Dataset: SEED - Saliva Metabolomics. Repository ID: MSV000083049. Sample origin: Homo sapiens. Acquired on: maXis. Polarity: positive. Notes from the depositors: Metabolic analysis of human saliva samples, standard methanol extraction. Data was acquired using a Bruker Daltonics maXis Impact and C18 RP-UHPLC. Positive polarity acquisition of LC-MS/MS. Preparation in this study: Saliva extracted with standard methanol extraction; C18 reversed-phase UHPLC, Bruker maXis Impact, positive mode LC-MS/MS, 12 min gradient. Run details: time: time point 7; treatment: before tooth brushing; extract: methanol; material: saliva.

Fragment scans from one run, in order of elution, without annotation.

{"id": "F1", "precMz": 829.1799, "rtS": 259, "mz": [70.0648,120.0801,126.0543,155.0810,167.1166,195.1116,212.1018,212.1375,217.1326,274.1536,279.1324,292.1635,302.1481,323.1697,331.1741,376.1844,377.1875,389.2165,400.2085,401.2148,473.2363,474.2401,570.2886,571.2949,573.7915,574.2944,575.2952,667.3416,668.3463,678.8578,700.3812,702.3582,714.3765,714.8780,715.3792,764.3926], "intensity": [24,19,18,28,13,36,19,15,24,18,60,17,47,37,23,100,19,14,17,12,93,24,53,14,20,13,20,68,29,18,18,14,70,59,22,14]}

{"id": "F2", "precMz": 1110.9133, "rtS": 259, "mz": [70.0647,167.1170,195.1111,264.1702,279.1326,376.1849,377.1876,473.2368,474.2400,570.2885,571.2919,667.3416,668.3442,714.3774,714.8807,715.3801,764.3942,784.7364,785.0711,817.7576,818.0916,818.4272,818.7579,850.1083,850.4415,850.7762,861.4451,862.4485,863.4507,875.4603,875.9603,1104.5690,1104.9044,1105.2384,1105.5706,1105.9083], "intensity": [8,8,12,11,23,92,19,100,26,64,23,60,22,19,12,7,10,8,10,15,19,16,7,14,16,12,66,36,10,14,11,12,18,20,14,8]}

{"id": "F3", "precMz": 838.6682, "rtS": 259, "mz": [70.0648,155.0808,195.1114,212.1386,226.1165,252.1321,268.1397,279.1332,302.1483,323.1699,376.1837,434.2296,434.7338,448.2275,450.2003,473.2369,496.7545,570.2883,573.7915,574.2933,618.3056,664.8599,665.3634,667.3380,678.8582,679.3614,700.3801,700.8818,714.3765,714.8795,715.3787,800.8705,825.4180,825.7518,826.0873,838.6679], "intensity": [15,8,7,6,6,7,8,12,8,11,13,8,6,6,10,9,8,5,21,13,8,6,6,6,9,8,11,8,32,25,11,6,8,8,9,100]}

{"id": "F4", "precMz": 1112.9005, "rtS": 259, "mz": [126.0541,167.1166,195.1121,264.1696,279.1325,361.2216,376.1847,377.1888,473.2371,474.2395,570.2886,571.2914,667.3411,668.3447,714.3776,714.8780,764.3926,785.0688,817.7576,818.0912,818.4272,850.1091,850.4432,850.7744,851.1119,861.4462,862.4478,863.4510,875.4566,875.9598,1104.5698,1104.9049,1105.2362,1105.5739,1105.9061,1112.9008], "intensity": [7,10,11,9,23,7,88,19,100,24,57,21,53,20,15,17,10,11,13,19,14,9,16,13,7,65,33,10,10,10,9,18,23,15,8,89]}

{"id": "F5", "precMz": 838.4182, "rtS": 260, "mz": [70.0654,120.0796,155.0808,195.1126,212.1385,226.1165,252.1330,268.1398,279.1317,302.1483,323.1707,376.1848,434.2294,448.2274,450.1982,450.7019,473.2369,496.7548,573.7911,574.2916,618.3038,664.8666,665.3622,678.8538,679.3552,700.3810,700.8823,714.3777,714.8781,715.3780,800.8733,816.4204,825.4164,825.7546,826.0857,838.4174], "intensity": [21,11,13,12,10,11,9,8,18,9,23,23,11,8,12,8,13,8,28,16,10,9,9,11,10,11,12,31,28,16,9,8,15,14,9,100]}

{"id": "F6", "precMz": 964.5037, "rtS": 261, "mz": [70.0631,126.0549,155.0821,167.1164,195.1106,204.0854,264.1699,279.1339,302.1455,323.1703,331.1772,359.1694,376.1854,377.1868,400.2097,401.2161,430.2442,448.7311,458.2384,459.2397,468.2584,473.2382,474.2407,503.7755,504.2715,570.2889,571.2885,664.8593,667.3389,668.3448,702.3583,764.3936,861.4442,862.4580,875.4569,961.4852], "intensity": [10,16,13,17,22,10,15,27,23,31,14,10,100,16,19,12,17,12,23,11,12,83,29,15,12,40,16,13,56,18,14,18,47,19,10,11]}

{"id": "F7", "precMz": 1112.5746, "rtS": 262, "mz": [167.1173,195.1119,264.1696,279.1315,361.2202,376.1848,377.1888,458.2720,473.2382,474.2398,570.2893,571.2913,661.3609,667.3426,668.3463,669.3464,681.8666,714.3748,714.8746,730.3859,730.8858,764.3945,818.0899,818.4244,850.1117,850.4413,861.4470,862.4483,863.4517,875.4575,875.9607,1024.5262,1025.5226,1105.2385,1105.5687,1112.5695], "intensity": [8,15,10,15,6,66,11,5,87,27,56,18,9,78,29,5,7,5,6,5,7,14,7,8,5,5,100,47,13,7,6,9,6,7,6,55]}

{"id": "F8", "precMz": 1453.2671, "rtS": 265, "mz": [226.1178,264.1692,341.1812,420.2231,438.2334,439.2368,517.2755,535.2860,536.2881,614.3273,615.3301,632.3381,633.3411,729.3904,730.3934,731.3959,876.4590,877.4614,1258.9971,1259.3319,1259.6646,1259.9991,1444.7646,1445.1006], "intensity": [4,4,5,6,23,6,4,39,14,13,6,29,12,100,50,14,11,7,6,7,8,6,4,4]}

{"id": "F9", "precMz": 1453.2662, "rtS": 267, "mz": [226.1183,341.1818,420.2219,438.2328,439.2356,517.2749,535.2854,536.2877,614.3268,615.3298,632.3383,633.3406,729.3898,730.3934,731.3961,876.4578,877.4620,1258.9974,1259.3330,1259.6638,1259.9998,1444.7625], "intensity": [5,5,6,25,7,4,41,14,14,6,28,12,100,48,13,11,6,6,8,7,5,4]}

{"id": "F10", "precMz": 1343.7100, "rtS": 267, "mz": [126.0541,167.1171,195.1124,226.1172,264.1689,310.1757,323.1710,341.1789,420.2223,438.2341,439.2332,474.2447,535.2852,536.2870,614.3287,615.3317,632.3372,633.3387,702.3558,729.3907,730.3926,731.3951,876.4528,1006.5447,1015.5312,1016.0311,1016.5349,1017.0349,1079.5712,1080.0667,1121.5817,1209.1399,1306.1936,1306.6946,1307.1929,1307.6924], "intensity": [7,6,11,7,7,18,8,8,12,31,8,8,53,13,16,7,27,13,6,100,42,12,10,8,19,25,15,6,9,7,6,6,11,12,10,8]}

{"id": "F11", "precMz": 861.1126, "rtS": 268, "mz": [70.0654,120.0794,126.0537,136.0747,155.0798,195.1114,212.1022,217.1325,264.1682,274.1557,279.1329,292.1656,302.1477,323.1695,331.1754,376.1852,377.1873,389.2159,397.2152,400.2092,400.7118,401.2138,456.2204,473.2386,474.2416,533.3046,570.2887,571.2955,575.2948,624.3073,667.3405,668.3546,696.3666,697.3685,702.3607,764.3952], "intensity": [20,30,16,17,22,39,22,26,13,18,57,15,44,40,17,92,20,19,16,18,12,16,14,100,27,25,56,26,17,12,84,41,96,38,22,20]}

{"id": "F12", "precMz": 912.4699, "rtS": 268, "mz": [70.0651,126.0539,155.0803,167.1176,195.1123,212.1020,217.1320,226.1172,264.1705,274.1529,279.1336,292.1629,302.1479,323.1697,346.6914,376.1855,377.1866,401.2160,430.2440,438.2336,448.7339,456.2222,473.2393,474.2452,533.3049,570.2891,575.2987,667.3409,668.3445,702.3594,729.3901,764.3939,850.4400,851.4483,861.4460,862.4522], "intensity": [29,24,26,21,37,20,32,17,23,21,45,17,40,51,19,100,20,26,22,20,21,22,87,36,20,55,23,76,27,28,23,18,54,31,65,45]}

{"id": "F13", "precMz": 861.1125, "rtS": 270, "mz": [70.0645,120.0795,126.0547,136.0744,155.0807,167.1167,195.1124,212.1031,217.1315,261.1218,274.1544,279.1323,292.1648,302.1479,323.1707,331.1744,361.2227,373.2224,376.1858,377.1880,400.2092,401.2176,456.2205,458.2366,473.2375,474.2415,533.3068,570.2896,571.2942,667.3425,668.3519,696.3674,697.3725,702.3571,714.3789,764.3923], "intensity": [26,40,21,42,30,17,40,22,28,16,18,68,21,46,34,19,14,16,100,26,21,16,15,18,88,28,25,57,16,82,45,83,40,19,15,20]}

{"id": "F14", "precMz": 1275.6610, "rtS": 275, "mz": [126.0542,167.1170,195.1112,233.1280,302.1470,323.1676,438.2324,533.3014,535.2839,614.3272,632.3367,633.3420,696.3688,697.3694,702.3533,729.3883,730.3926,731.3936,811.4114,860.4434,860.9444,861.4454,1018.5306,1019.5334,1024.5255,1025.5199,1056.8784,1057.2179,1057.5514,1121.2487,1121.5834,1121.9164,1122.2542,1122.5908,1122.9220,1275.6476], "intensity": [24,17,23,17,20,17,45,15,60,19,38,16,82,32,15,100,47,15,16,19,19,14,26,18,27,17,23,22,22,29,65,80,63,36,15,22]}

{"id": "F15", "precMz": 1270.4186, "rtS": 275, "mz": [126.0540,167.1167,195.1114,264.1688,302.1487,323.1696,341.1794,420.2220,438.2329,439.2358,517.2727,535.2838,536.2866,575.2932,614.3264,632.3368,633.3401,662.3613,696.3658,697.3695,702.3555,729.3885,730.3928,731.3937,860.4462,860.9419,876.4568,1018.5282,1019.5356,1024.5190,1025.5294,1121.2466,1121.5845,1121.9188,1122.2513,1122.5867], "intensity": [11,11,17,12,14,12,11,10,46,15,10,58,23,11,24,39,13,10,53,21,11,100,50,13,12,13,10,18,11,18,13,14,31,29,23,12]}

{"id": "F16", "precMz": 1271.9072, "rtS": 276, "mz": [126.0535,167.1169,195.1114,233.1274,264.1687,302.1494,420.2223,438.2327,439.2331,535.2853,536.2877,614.3250,632.3354,633.3398,662.8624,696.3671,697.3704,702.3561,729.3887,730.3907,860.4417,860.9419,876.4517,1018.5317,1019.5325,1024.5238,1025.5276,1056.8793,1057.2181,1057.5441,1114.2570,1121.2461,1121.5850,1121.9175,1122.2506,1122.5859], "intensity": [11,10,16,9,10,14,10,44,10,51,18,20,29,11,9,57,25,10,100,44,18,16,11,18,10,26,12,11,13,9,11,19,39,35,23,10]}

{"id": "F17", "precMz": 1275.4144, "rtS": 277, "mz": [126.0546,195.1127,233.1252,261.1245,302.1473,331.1751,420.2202,438.2346,456.2245,535.2860,536.2883,614.3245,632.3400,696.3685,697.3705,702.3576,729.3885,730.3904,731.3932,810.9078,811.4140,860.9433,1018.5341,1019.5372,1024.5229,1025.5226,1056.8856,1057.2161,1057.5533,1121.2527,1121.5856,1121.9163,1122.2534,1122.5887,1126.9117,1275.4030], "intensity": [25,33,19,14,22,15,15,44,14,63,16,28,39,89,34,15,100,45,15,17,17,22,25,19,29,26,23,20,18,29,74,63,53,35,16,17]}

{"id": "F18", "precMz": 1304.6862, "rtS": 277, "mz": [136.0751,155.0808,167.1178,195.1124,302.1485,323.1692,331.1747,420.2251,438.2343,439.2364,535.2867,536.2873,575.3011,603.2881,614.3263,615.3358,632.3400,702.3581,729.3920,730.3952,850.4426,851.4524,876.4567,887.9452,937.4840,937.9916,1024.5168,1025.5261,1114.2534,1121.5767,1172.6061,1173.6123,1209.6525,1301.9148,1302.0083,1302.1936], "intensity": [12,12,12,12,13,11,13,12,51,17,60,17,12,12,21,11,41,14,100,49,30,16,13,12,13,11,23,11,11,14,14,12,12,11,16,11]}

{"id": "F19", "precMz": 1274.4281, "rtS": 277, "mz": [126.0544,167.1170,195.1109,233.1285,302.1476,323.1731,341.1810,420.2242,438.2338,535.2862,536.2881,575.2957,614.3265,632.3373,633.3373,696.3682,697.3673,702.3611,729.3878,730.3923,731.3960,860.4459,860.9474,876.4556,1018.5323,1019.5317,1024.5226,1025.5270,1056.8900,1057.2198,1057.5537,1121.2502,1121.5858,1121.9237,1122.2573,1122.5845], "intensity": [21,14,24,13,16,14,15,16,41,57,18,13,21,38,18,62,22,13,100,39,16,16,20,14,19,17,27,19,22,23,13,31,52,58,34,20]}

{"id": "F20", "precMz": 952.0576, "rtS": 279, "mz": [86.0963,91.0538,103.0557,110.0713,120.0799,129.1024,136.0750,137.0780,155.0814,159.0907,187.0722,199.1801,201.1210,212.1013,227.1771,230.0765,250.1172,267.1474,279.0964,283.1433,297.1923,302.0987,325.1848,612.7831,669.3438,718.3279,718.8251,733.3755,774.8722,775.3729,775.8676,789.9141,790.4149,949.4913,949.8265,950.1592], "intensity": [20,5,5,17,46,16,100,9,5,11,7,15,15,20,6,7,7,6,9,6,10,6,5,7,6,12,5,7,11,7,6,7,5,9,13,9]}

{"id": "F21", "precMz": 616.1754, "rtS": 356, "mz": [393.9716,437.1932,477.9996,499.1524,540.0012,555.1648,557.1631,558.1625,559.1660,614.1824,616.1749], "intensity": [3,9,2,3,3,3,40,17,4,8,100]}

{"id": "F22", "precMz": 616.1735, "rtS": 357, "mz": [177.1115,393.9706,437.1852,455.9933,540.0048,555.1755,556.1921,557.1598,558.0110,558.1642,559.1652,614.1845,616.1748], "intensity": [2,3,4,2,5,6,2,39,2,15,5,9,100]}

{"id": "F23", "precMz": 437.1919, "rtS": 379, "mz": [303.1207,437.1941], "intensity": [11,100]}

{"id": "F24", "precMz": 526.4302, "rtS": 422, "mz": [98.9830,131.1077,155.0099,173.0204,203.1626,267.2760,293.2310,341.3028,342.3055,354.2949], "intensity": [14,13,27,9,14,8,14,100,26,18]}

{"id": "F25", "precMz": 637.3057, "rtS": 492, "mz": [147.1156,239.0471,337.0234,393.0849,394.0916,469.1163,525.1786,526.1829,581.2422,582.2450,583.2504,637.3013], "intensity": [5,4,28,36,6,7,40,12,100,32,7,31]}

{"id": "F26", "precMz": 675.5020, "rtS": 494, "mz": [97.0992,184.0731,225.2243,282.2761,311.2574,312.2581,313.2713,535.4713,536.4735,537.4745,577.5197,675.5012], "intensity": [1,10,1,1,2,2,2,24,7,1,1,100]}

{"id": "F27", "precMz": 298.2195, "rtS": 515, "mz": [114.0002,115.0067,128.0171,228.1404,242.1588,256.1693,298.2198], "intensity": [4,11,5,4,6,4,100]}

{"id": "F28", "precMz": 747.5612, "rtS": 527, "mz": [184.0734,185.0752,308.2938,310.3095,311.3127,337.2735,339.2896,340.2936,359.2581,361.2764,561.4857,562.4885,605.5488,606.5519,747.5587], "intensity": [31,2,4,8,2,2,5,1,3,1,10,3,9,5,100]}

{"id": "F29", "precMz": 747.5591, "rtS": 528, "mz": [184.0733,185.0762,308.2949,310.3093,311.3138,337.2743,339.2881,359.2574,561.4869,562.4937,605.5497,606.5532,747.5581], "intensity": [17,1,2,4,1,1,3,1,6,1,5,2,100]}

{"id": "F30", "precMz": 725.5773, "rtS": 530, "mz": [95.0848,109.1019,131.1061,135.1170,145.1220,149.1187,164.0077,184.0724,185.0756,203.1628,221.1754,265.2523,292.3000,305.2844,339.2884,340.2910,359.2602,365.2959,390.2760,561.5291,587.5042,588.5187,681.4827], "intensity": [5,9,21,4,6,6,5,43,9,4,4,4,4,5,100,16,4,4,20,4,12,5,8]}

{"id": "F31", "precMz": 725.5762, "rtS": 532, "mz": [83.0858,121.1005,131.1062,135.1169,145.1227,149.1174,163.1326,164.0089,184.0733,185.0746,186.0753,203.1641,292.2986,293.2303,337.2757,339.2885,340.2922,365.3044,390.2768,587.5116,681.4727], "intensity": [4,5,31,6,7,10,5,5,46,5,5,8,5,4,4,100,17,8,19,7,10]}

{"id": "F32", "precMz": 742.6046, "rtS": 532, "mz": [73.0648,95.0846,129.0896,131.1066,132.1115,145.1229,146.9824,149.1172,163.1314,184.0731,185.0766,203.1647,221.1743,275.2199,282.2812,293.2326,306.2757,308.2950,309.2981,310.3104,311.3134,337.2726,338.2744,339.2880,340.2927,347.2764,402.2378,459.2491,558.4866,561.4843,562.4894,603.5374,605.5505,606.5487,682.4898,742.5964], "intensity": [6,4,7,58,9,14,6,13,5,100,5,11,10,10,14,7,15,34,5,35,6,24,6,26,8,5,5,5,11,35,12,8,32,15,11,5]}

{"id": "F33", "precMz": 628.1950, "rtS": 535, "mz": [73.0472,149.0443,207.0316,223.0635,224.0641,225.0437,266.9989,281.0510,282.0516,283.0483,285.0089,286.0110,287.0081,297.0824,299.0613,300.0620,301.0600,341.0146,342.0191,355.0695,356.0695,357.0688,358.0683,359.0282,360.0282,371.1016,372.1024,429.0887,430.0861], "intensity": [6,7,8,55,10,21,15,23,6,5,33,6,4,8,42,11,5,9,6,100,36,17,6,19,8,17,6,10,4]}

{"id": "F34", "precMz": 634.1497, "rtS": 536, "mz": [73.0452,149.0427,223.0662,224.0627,225.0612,226.0439,227.0398,268.9924,281.0519,284.0474,285.0033,286.0062,287.0086,287.9529,288.0071,299.0659,300.0631,301.0612,302.0620,311.2904,342.0159,343.0194,355.0717,356.0660,357.0683,358.0690,359.0671,361.0317,362.0266,363.0318,373.0922,375.0988,405.3011,411.3570,489.3951,634.1497], "intensity": [2,2,8,5,6,3,6,3,5,4,4,5,7,2,2,6,4,5,5,3,3,3,7,6,13,11,5,2,6,2,3,2,4,2,3,100]}

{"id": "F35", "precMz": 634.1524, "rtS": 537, "mz": [81.0704,137.0678,223.0672,285.2408,287.0028,301.0585,350.2454,357.0694,358.0733,359.0622,360.0279,383.3157,384.3187,411.3418,467.3976,634.1511], "intensity": [15,13,12,13,19,16,14,20,16,17,12,26,18,17,11,100]}

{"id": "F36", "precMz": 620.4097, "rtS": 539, "mz": [125.9906,186.9627,204.9715,270.9803,274.9322,309.9494,331.9510,353.9551,373.9612,391.9738,393.9716,413.9751,415.9685,455.9854,457.9779,475.9922,477.9927,540.0081,540.9991,558.0161,606.6010,617.5247,620.4083], "intensity": [5,6,4,4,8,5,8,6,6,4,16,6,11,13,4,21,16,77,10,26,4,5,100]}

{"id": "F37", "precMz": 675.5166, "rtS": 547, "mz": [184.0734,311.2593,313.2777,321.2430,377.2684,536.5361,537.5428,538.5266,577.5219,672.6184,675.5162], "intensity": [13,2,2,4,4,28,8,2,3,2,100]}

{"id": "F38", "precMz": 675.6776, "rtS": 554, "mz": [95.0868,184.0732,185.0787,264.2701,309.2802,518.5386,536.5383,537.5388,538.5208,539.5203,577.5135,672.4775,672.6154], "intensity": [5,100,8,12,6,5,95,55,17,9,13,5,8]}

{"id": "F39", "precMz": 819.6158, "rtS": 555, "mz": [184.0731,185.0753,633.5795,819.6161], "intensity": [52,4,5,100]}

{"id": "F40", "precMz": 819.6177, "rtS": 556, "mz": [184.0729,185.0758,633.5804,819.6165], "intensity": [43,4,3,100]}
